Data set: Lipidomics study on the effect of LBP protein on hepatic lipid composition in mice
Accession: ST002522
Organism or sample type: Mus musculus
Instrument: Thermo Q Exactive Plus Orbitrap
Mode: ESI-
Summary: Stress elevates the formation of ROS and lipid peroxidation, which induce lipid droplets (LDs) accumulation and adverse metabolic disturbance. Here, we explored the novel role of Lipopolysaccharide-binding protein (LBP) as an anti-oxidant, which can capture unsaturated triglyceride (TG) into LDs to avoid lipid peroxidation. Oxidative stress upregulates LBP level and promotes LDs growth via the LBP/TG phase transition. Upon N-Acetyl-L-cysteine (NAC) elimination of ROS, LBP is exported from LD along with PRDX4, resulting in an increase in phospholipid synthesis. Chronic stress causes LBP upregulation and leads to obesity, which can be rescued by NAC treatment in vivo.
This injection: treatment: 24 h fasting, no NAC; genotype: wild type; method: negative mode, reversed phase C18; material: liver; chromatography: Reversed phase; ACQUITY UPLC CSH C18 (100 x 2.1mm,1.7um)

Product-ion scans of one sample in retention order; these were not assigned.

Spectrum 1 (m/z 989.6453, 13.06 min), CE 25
m=146.9604 i=26, m=174.9554 i=100

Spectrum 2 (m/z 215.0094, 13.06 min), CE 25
m=214.9607 i=1, m=215.0093 i=100, m=215.1271 i=1

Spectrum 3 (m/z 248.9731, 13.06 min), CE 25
m=112.9845 i=1, m=248.9729 i=100

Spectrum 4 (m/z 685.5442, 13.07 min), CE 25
m=255.2331 i=37, m=283.2646 i=38, m=301.2173 i=100, m=639.6078 i=88

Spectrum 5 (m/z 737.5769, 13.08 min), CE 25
m=110.9395 i=42, m=115.0197 i=100, m=123.8968 i=23, m=123.9173 i=21, m=281.2483 i=69, m=296.9830 i=25, m=301.2407 i=66, m=309.2805 i=41

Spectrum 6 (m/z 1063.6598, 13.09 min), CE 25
m=112.9846 i=100, m=180.9727 i=10, m=248.9607 i=9, m=301.2376 i=5, m=799.6666 i=6

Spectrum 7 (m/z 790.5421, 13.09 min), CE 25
m=114.0149 i=8, m=124.0523 i=8, m=229.0237 i=9, m=255.2340 i=13, m=257.8745 i=9, m=283.2709 i=67, m=287.6883 i=8, m=327.2333 i=100, m=347.0628 i=9, m=407.3432 i=8, m=480.3057 i=18, m=595.5897 i=9, m=790.5468 i=58

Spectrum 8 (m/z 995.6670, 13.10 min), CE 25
m=112.9846 i=100, m=180.9725 i=11, m=799.6710 i=23

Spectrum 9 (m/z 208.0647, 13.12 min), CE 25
m=80.9177 i=1, m=163.9853 i=2, m=164.1073 i=4, m=208.0644 i=100

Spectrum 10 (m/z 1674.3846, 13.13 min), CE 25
m=168.0426 i=7, m=799.6700 i=100, m=800.6734 i=99

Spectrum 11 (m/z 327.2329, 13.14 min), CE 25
m=75.0073 i=16, m=179.8647 i=16, m=229.1965 i=17, m=229.9929 i=17, m=283.2429 i=61, m=301.2083 i=35, m=301.2416 i=19, m=327.2283 i=100

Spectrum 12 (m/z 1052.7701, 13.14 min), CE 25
m=143.1385 i=5, m=162.1745 i=5, m=164.8222 i=6, m=283.2368 i=14, m=283.2703 i=42, m=301.1963 i=12, m=301.2381 i=19, m=327.2331 i=82, m=425.9535 i=7, m=562.0226 i=6, m=577.8682 i=6, m=586.0012 i=6, m=725.8584 i=6, m=742.5423 i=12, m=1052.7690 i=100

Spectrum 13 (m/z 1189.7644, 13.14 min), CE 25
m=78.9576 i=19, m=89.1236 i=6, m=102.9562 i=14, m=152.9951 i=100, m=164.1029 i=7, m=279.2327 i=30, m=280.2358 i=7, m=281.2479 i=12, m=301.2296 i=25, m=365.9790 i=6, m=395.4444 i=7, m=415.2259 i=16, m=415.2941 i=6, m=433.2342 i=14, m=435.2507 i=14, m=460.7235 i=6, m=494.9452 i=6, m=538.6481 i=7, m=581.3697 i=7, m=697.4808 i=10, m=699.4995 i=8, m=1189.7665 i=57

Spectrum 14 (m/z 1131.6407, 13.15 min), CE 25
m=112.9847 i=100, m=180.9724 i=23, m=248.9608 i=37, m=316.9471 i=7

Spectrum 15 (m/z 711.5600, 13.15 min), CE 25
m=89.0231 i=16, m=96.0508 i=7, m=96.9296 i=7, m=233.2276 i=7, m=281.2477 i=14, m=301.2108 i=13, m=326.0380 i=7, m=409.3926 i=10, m=437.8245 i=7, m=587.3867 i=7, m=665.6306 i=100

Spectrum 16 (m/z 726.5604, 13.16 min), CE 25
m=168.0617 i=6, m=301.2128 i=16, m=680.6179 i=8, m=696.5051 i=14, m=711.5369 i=100, m=726.5593 i=60

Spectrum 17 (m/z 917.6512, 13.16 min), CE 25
m=102.9558 i=100, m=301.2034 i=7, m=301.2427 i=8, m=799.6691 i=32, m=806.9748 i=4

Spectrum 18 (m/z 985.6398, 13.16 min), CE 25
m=88.9205 i=6, m=102.9557 i=100, m=170.9438 i=8, m=172.8334 i=7, m=214.9764 i=6, m=301.2162 i=22, m=301.7658 i=7, m=799.6717 i=52

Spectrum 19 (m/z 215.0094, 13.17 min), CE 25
m=214.9599 i=1, m=215.0094 i=100, m=215.1281 i=1

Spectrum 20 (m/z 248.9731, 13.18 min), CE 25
m=112.9846 i=4, m=248.9729 i=100

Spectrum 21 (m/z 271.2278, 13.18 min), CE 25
m=225.2217 i=5, m=271.2277 i=100

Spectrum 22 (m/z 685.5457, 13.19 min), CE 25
m=76.8940 i=9, m=79.1280 i=9, m=80.4836 i=10, m=94.8139 i=9, m=97.4453 i=11, m=148.3477 i=10, m=156.7963 i=11, m=220.5373 i=11, m=229.4344 i=14, m=639.6113 i=100

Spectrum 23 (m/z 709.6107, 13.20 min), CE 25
m=87.0077 i=96, m=93.9641 i=53, m=110.9397 i=58, m=221.8252 i=74, m=239.7516 i=55, m=289.8562 i=57, m=300.2835 i=51, m=301.2284 i=70, m=709.6092 i=100

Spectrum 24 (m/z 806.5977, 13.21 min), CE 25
m=100.9325 i=8, m=115.9197 i=100, m=158.9746 i=76

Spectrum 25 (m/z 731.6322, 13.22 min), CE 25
m=82.9531 i=6, m=83.0240 i=19, m=84.0079 i=100, m=110.9488 i=5, m=390.3747 i=9, m=399.4714 i=4, m=646.6130 i=51

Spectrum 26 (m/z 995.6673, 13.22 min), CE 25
m=112.9847 i=100, m=180.9722 i=11, m=799.6707 i=23

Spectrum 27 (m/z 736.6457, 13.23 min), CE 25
m=87.0078 i=9, m=88.0027 i=6, m=89.0233 i=100, m=301.2125 i=5

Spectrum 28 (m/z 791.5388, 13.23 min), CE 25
m=99.0443 i=10, m=103.9192 i=20, m=143.0338 i=12, m=159.0382 i=11, m=185.9490 i=12, m=205.8055 i=8, m=283.2657 i=13, m=301.2062 i=16, m=327.2328 i=14, m=328.2372 i=23, m=479.3089 i=10, m=493.2858 i=9, m=507.2990 i=21, m=703.5187 i=15, m=731.5112 i=13, m=745.5336 i=57, m=773.4995 i=11, m=791.5356 i=100

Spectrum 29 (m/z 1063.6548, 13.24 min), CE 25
m=112.9846 i=100, m=180.9721 i=13, m=248.9602 i=11, m=301.2415 i=5

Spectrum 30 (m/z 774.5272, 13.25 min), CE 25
m=126.9041 i=100, m=127.0394 i=6, m=301.2095 i=6, m=311.2961 i=5

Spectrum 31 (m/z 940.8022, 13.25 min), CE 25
m=220.1463 i=9, m=221.1544 i=62, m=236.1049 i=100, m=293.1388 i=6, m=293.1762 i=99, m=301.2024 i=7, m=719.2964 i=4

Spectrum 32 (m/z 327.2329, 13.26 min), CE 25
m=75.0077 i=22, m=75.9426 i=14, m=78.0705 i=15, m=89.9149 i=16, m=110.9411 i=19, m=125.8846 i=15, m=229.1961 i=24, m=283.2425 i=60, m=301.2089 i=24, m=327.2295 i=100

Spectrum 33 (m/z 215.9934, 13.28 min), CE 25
m=144.0083 i=2, m=215.9931 i=100

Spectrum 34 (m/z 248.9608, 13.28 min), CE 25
m=112.9845 i=100

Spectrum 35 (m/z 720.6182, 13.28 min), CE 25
m=91.9174 i=9, m=110.9442 i=11, m=273.2734 i=8, m=301.2385 i=14, m=387.9245 i=10, m=674.6064 i=100

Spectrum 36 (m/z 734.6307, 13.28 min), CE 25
m=87.0075 i=100, m=112.9844 i=96, m=301.2191 i=5

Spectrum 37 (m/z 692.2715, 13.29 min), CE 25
m=237.2223 i=4, m=263.2374 i=5, m=364.3591 i=4, m=390.3731 i=18, m=616.6043 i=6, m=646.6141 i=100

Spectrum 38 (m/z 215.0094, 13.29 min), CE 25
m=214.9602 i=1, m=214.9703 i=1, m=215.0093 i=100, m=215.0481 i=1, m=215.0578 i=1, m=215.1280 i=1

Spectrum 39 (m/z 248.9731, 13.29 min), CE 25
m=112.9846 i=10, m=248.9730 i=100

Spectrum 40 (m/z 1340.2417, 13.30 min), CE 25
m=301.2282 i=9, m=390.3713 i=9, m=646.6147 i=100
